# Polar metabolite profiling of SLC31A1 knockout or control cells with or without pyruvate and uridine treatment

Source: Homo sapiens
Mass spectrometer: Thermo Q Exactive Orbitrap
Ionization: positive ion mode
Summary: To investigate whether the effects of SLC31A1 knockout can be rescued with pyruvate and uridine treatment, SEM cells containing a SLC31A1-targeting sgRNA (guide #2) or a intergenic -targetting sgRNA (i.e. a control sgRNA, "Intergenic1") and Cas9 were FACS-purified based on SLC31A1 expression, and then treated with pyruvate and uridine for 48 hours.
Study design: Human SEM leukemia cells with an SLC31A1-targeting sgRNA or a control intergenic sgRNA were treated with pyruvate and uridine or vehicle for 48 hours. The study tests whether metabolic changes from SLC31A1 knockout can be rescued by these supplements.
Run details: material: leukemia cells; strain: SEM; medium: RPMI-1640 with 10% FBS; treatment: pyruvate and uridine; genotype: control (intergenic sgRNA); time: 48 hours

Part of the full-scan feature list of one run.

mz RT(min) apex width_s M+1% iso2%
413.976 5.05 3.0e5 67 13 -
337.030 5.05 1.9e5 62 - -
90.108 5.05 1.8e5 68 - -
396.978 5.05 8.6e4 49 - -
90.219 5.05 3.8e4 59 - -
413.993 5.07 2.8e5 19 - -
288.071 5.07 3.0e4 30 - -
102.055 5.10 2.4e5 27 - -
214.032 5.10 4.8e4 31 - -
92.110 5.12 1.9e5 6 - -
169.973 5.12 5.5e4 46 - -
398.975 5.15 5.1e4 24 - -
134.081 5.15 4.7e4 33 - -
180.065 5.15 3.1e4 15 - -
275.076 5.17 2.9e5 21 - -
124.087 5.17 2.1e5 37 - -
403.003 5.17 7.4e4 22 - -
319.019 5.17 4.8e4 77 - -
355.064 5.17 3.5e4 40 - -
329.060 5.17 2.7e4 18 - -
271.038 5.20 1.0e5 24 - -
198.087 5.20 7.5e4 19 - -
309.126 5.20 6.9e4 19 - -
286.055 5.20 6.8e4 22 - -
215.139 5.20 4.6e4 109 - -
259.044 5.20 3.9e4 15 - -
226.132 5.20 3.7e4 15 - -
131.034 5.20 2.8e4 24 - -
164.055 5.22 1.2e5 25 - -
148.097 5.22 1.1e5 25 - -
124.021 5.22 6.0e4 97 - -
103.955 5.22 3.7e4 43 - -
112.021 5.22 3.6e4 47 - -
387.102 5.22 3.4e4 19 - -
225.087 5.22 3.2e4 31 - -
163.071 5.25 2.2e5 25 - -
215.066 5.25 1.9e5 87 - -
454.053 5.25 1.7e5 22 - -
285.071 5.25 1.4e5 25 - -
697.014 5.25 1.3e5 21 38 -
303.044 5.25 1.0e5 28 - -
526.022 5.25 7.8e4 18 - -
144.102 5.25 6.6e4 31 - -
140.107 5.25 6.5e4 34 - -
345.085 5.25 4.8e4 22 - -
261.060 5.25 4.6e4 41 - -
199.071 5.25 3.8e4 25 - -
270.097 5.25 3.6e4 30 - -
279.097 5.25 3.0e4 19 - -
242.066 5.27 1.0e5 25 - -
304.065 5.27 9.3e4 25 - -
303.053 5.27 4.7e4 21 - -
355.111 5.27 4.3e4 16 - -
375.091 5.27 4.3e4 58 - -
182.190 5.27 4.0e4 24 - -
258.060 5.27 3.9e4 31 - -
145.985 5.27 3.2e4 19 - -
90.547 5.27 3.0e4 18 - -
132.142 5.27 3.0e4 16 - -
206.102 5.30 2.4e5 25 - -
173.128 5.30 1.0e5 22 - -
413.081 5.30 5.7e4 22 - -
132.106 5.30 4.0e4 16 - -
170.045 5.30 3.7e4 47 - -
384.084 5.30 2.9e4 18 - -
296.123 5.30 2.9e4 25 - -
209.092 5.32 8.8e4 22 - -
528.074 5.32 7.4e4 15 - -
251.102 5.32 4.8e4 37 - -
91.107 5.32 4.7e4 12 - -
141.123 5.32 3.8e4 10 - -
292.102 5.32 3.5e4 15 - -
493.119 5.32 3.2e4 18 - -
138.116 5.35 3.5e5 43 - -
86.060 5.35 3.1e5 30 - -
302.051 5.35 2.7e5 25 - -
215.055 5.35 1.4e5 40 - -
157.061 5.35 9.7e4 80 - -
180.145 5.35 9.2e4 21 - -
323.086 5.35 8.2e4 34 - -
205.090 5.35 6.6e4 83 - -
174.057 5.35 5.9e4 28 - -
385.086 5.35 4.6e4 28 - -
245.194 5.35 3.5e4 15 - -
316.101 5.37 9.9e4 49 - -
197.044 5.37 4.9e4 71 - -
133.099 5.37 4.3e4 15 - -
178.050 5.37 3.9e4 47 - -
378.074 5.37 3.7e4 39 - -
431.035 5.37 3.4e4 12 - -
250.988 5.37 3.4e4 30 - -
746.601 5.37 3.3e4 15 - -
188.129 5.37 2.9e4 15 - -
377.165 5.37 2.9e4 22 - -
158.045 5.39 1.9e5 21 - -
366.073 5.39 1.7e5 28 22 -
362.079 5.39 1.2e5 50 - -
256.092 5.39 1.1e5 31 - -
182.067 5.39 7.3e4 21 - -
217.070 5.39 6.4e4 93 - -
117.085 5.39 6.1e4 49 - -
203.175 5.39 4.3e4 13 - -
140.034 5.39 4.0e4 38 - -
369.091 5.39 3.6e4 34 - -
192.066 5.39 3.4e4 10 - -
561.072 5.39 3.2e4 12 - -
361.123 5.42 1.5e5 41 23 -
491.982 5.42 1.2e5 148 - -
285.107 5.42 7.8e4 33 - -
274.092 5.42 5.6e4 53 - -
215.074 5.42 4.8e4 46 - -
185.044 5.42 4.6e4 27 - -
145.061 5.42 4.0e4 27 - -
327.117 5.42 3.9e4 18 - -
268.129 5.42 3.5e4 38 - -
173.056 5.44 2.4e5 34 - -
245.113 5.44 5.7e4 56 - -
190.082 5.44 4.6e4 31 - -
90.091 5.44 3.8e4 25 - -
271.093 5.44 3.5e4 22 - -
317.096 5.44 3.5e4 30 - -
384.294 5.44 2.8e4 12 - -
264.079 5.47 2.3e5 24 - -
112.050 5.47 1.3e5 19 - -
205.118 5.47 5.4e4 34 - -
332.097 5.47 3.7e4 37 - -
315.118 5.49 2.0e5 56 - -
286.091 5.49 1.8e5 47 - -
187.180 5.49 6.9e4 56 - -
296.096 5.49 6.1e4 72 - -
329.086 5.49 3.8e4 15 - -
734.564 5.49 3.4e4 13 - -
460.073 5.49 3.1e4 12 - -
396.197 5.49 3.0e4 7 - -
130.061 5.52 1.4e5 49 - -
217.118 5.52 1.3e5 27 - -
130.086 5.52 9.9e4 28 - -
347.096 5.52 8.5e4 56 - -
157.049 5.52 6.5e4 43 - -
367.004 5.52 4.3e4 34 - -
164.067 5.52 4.1e4 46 - -
277.091 5.52 4.0e4 30 - -
156.085 5.52 3.7e4 19 - -
196.060 5.54 1.7e5 43 - -
106.086 5.54 1.2e5 21 - -
289.072 5.54 8.9e4 30 - -
179.064 5.54 4.5e4 16 - -
207.061 5.54 4.4e4 15 - -
445.107 5.54 4.2e4 13 - -
94.065 5.54 3.3e4 49 - -
181.049 5.54 3.2e4 12 - -
459.069 5.57 1.4e5 44 - -
274.201 5.57 8.8e4 37 - -
187.071 5.57 8.4e4 41 - -
265.081 5.57 4.1e4 16 - -
813.678 5.57 3.7e4 22 - -
306.081 5.57 3.5e4 31 - -
441.058 5.57 3.0e4 12 - -
300.064 5.59 8.6e4 66 - -
313.142 5.59 5.4e4 107 - -
870.938 5.59 5.2e4 33 - -
417.019 5.59 5.1e4 35 - -
163.133 5.59 4.3e4 9 - -
209.044 5.59 4.0e4 25 - -
142.074 5.59 3.1e4 6 - -
257.113 5.59 2.9e4 21 - -
118.081 5.62 1.0e5 13 - -
127.073 5.62 8.4e4 22 - -
305.102 5.62 5.5e4 15 - -
240.142 5.62 4.8e4 95 - -
243.097 5.62 4.6e4 40 - -
118.080 5.62 4.4e4 18 - -
136.039 5.62 3.6e4 61 - -
162.076 5.64 2.8e5 34 - -
284.041 5.64 7.2e4 40 - -
224.076 5.64 6.0e4 29 - -
567.060 5.64 4.5e4 7 - -
141.123 5.64 4.2e4 15 - -
159.121 5.64 3.6e4 38 - -
306.098 5.67 2.3e5 19 - -
206.066 5.67 1.3e5 56 - -
170.117 5.67 8.0e4 35 - -
312.118 5.67 6.9e4 29 - -
91.107 5.67 6.4e4 16 - -
154.097 5.67 6.3e4 50 - -
813.969 5.67 5.4e4 16 - -
288.088 5.67 4.8e4 16 - -
133.099 5.67 4.1e4 19 - -
90.547 5.67 3.8e4 22 - -
176.139 5.69 2.6e5 21 - -
288.107 5.69 5.7e4 56 - -
154.073 5.69 5.5e4 34 - -
246.097 5.69 4.2e4 49 - -
198.055 5.69 3.9e4 56 - -
198.185 5.69 3.8e4 27 - -
132.061 5.69 3.7e4 15 - -
131.081 5.71 3.0e5 46 - -
192.050 5.71 1.5e5 32 - -
319.065 5.71 1.1e5 41 - -
187.096 5.71 6.5e4 53 - -
